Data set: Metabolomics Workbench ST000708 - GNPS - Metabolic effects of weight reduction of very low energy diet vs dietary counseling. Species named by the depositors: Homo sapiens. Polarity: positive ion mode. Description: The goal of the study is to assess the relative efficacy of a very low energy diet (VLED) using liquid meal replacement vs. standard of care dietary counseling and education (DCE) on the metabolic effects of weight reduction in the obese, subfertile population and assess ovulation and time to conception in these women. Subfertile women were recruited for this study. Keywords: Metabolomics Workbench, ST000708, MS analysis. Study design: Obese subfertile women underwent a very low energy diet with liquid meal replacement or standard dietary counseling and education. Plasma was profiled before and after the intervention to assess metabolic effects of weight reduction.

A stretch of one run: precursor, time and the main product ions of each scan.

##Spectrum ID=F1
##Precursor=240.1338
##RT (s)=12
ProductMz	Rel. Int.
127.081	100.0
85.036	50.5
149.017	12.0
198.079	11.8
180.972	6.8
198.111	6.7
177.045	6.0
195.113	4.7
157.967	4.2
223.080	3.8
//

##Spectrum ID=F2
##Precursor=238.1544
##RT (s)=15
ProductMz	Rel. Int.
221.140	100.0
196.133	81.1
84.077	63.5
196.101	56.5
154.088	51.4
98.971	33.9
196.912	33.4
112.046	29.6
154.055	28.3
88.111	27.2
//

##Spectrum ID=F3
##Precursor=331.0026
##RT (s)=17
ProductMz	Rel. Int.
98.985	100.0
331.001	92.3
314.150	45.5
252.992	44.8
176.990	36.2
149.024	33.6
174.991	26.6
150.023	25.0
206.090	24.9
254.997	21.7
//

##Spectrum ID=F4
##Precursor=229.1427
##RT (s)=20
ProductMz	Rel. Int.
229.145	100.0
112.890	27.1
169.028	15.6
142.079	15.5
70.063	9.4
141.035	3.4
114.053	3.0
152.001	2.1
96.918	1.8
124.072	1.7
//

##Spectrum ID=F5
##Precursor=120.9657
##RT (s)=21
ProductMz	Rel. Int.
120.966	100.0
61.042	20.1
61.068	11.7
79.992	6.6
//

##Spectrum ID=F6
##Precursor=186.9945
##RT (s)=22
ProductMz	Rel. Int.
104.993	100.0
186.996	42.9
112.896	11.3
//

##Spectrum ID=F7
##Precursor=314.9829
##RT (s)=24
ProductMz	Rel. Int.
150.977	100.0
314.981	80.5
232.983	10.1
202.973	8.7
233.084	5.5
112.900	4.3
269.121	3.7
114.898	3.5
//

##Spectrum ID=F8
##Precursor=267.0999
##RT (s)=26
ProductMz	Rel. Int.
267.098	100.0
207.102	19.1
207.117	16.4
225.093	11.4
168.952	9.9
207.020	8.2
98.984	7.6
115.064	6.1
111.053	6.0
165.060	2.4
//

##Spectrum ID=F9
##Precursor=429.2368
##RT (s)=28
ProductMz	Rel. Int.
369.001	100.0
429.238	64.9
412.191	11.6
207.094	8.6
369.135	6.8
346.918	6.6
119.084	6.6
369.107	5.5
331.170	5.2
325.095	5.1
//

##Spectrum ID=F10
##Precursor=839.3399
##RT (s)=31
ProductMz	Rel. Int.
453.166	100.0
425.136	46.9
839.335	19.4
//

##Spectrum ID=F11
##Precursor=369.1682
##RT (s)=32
ProductMz	Rel. Int.
105.071	100.0
337.220	40.9
334.163	40.7
119.058	30.4
286.970	28.3
279.024	18.6
287.125	9.4
//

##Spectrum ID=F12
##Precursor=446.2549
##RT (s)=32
ProductMz	Rel. Int.
429.184	100.0
429.110	91.1
429.204	90.1
59.064	88.5
387.184	45.0
105.069	42.8
415.208	35.8
119.092	34.6
60.083	31.4
121.063	27.1
//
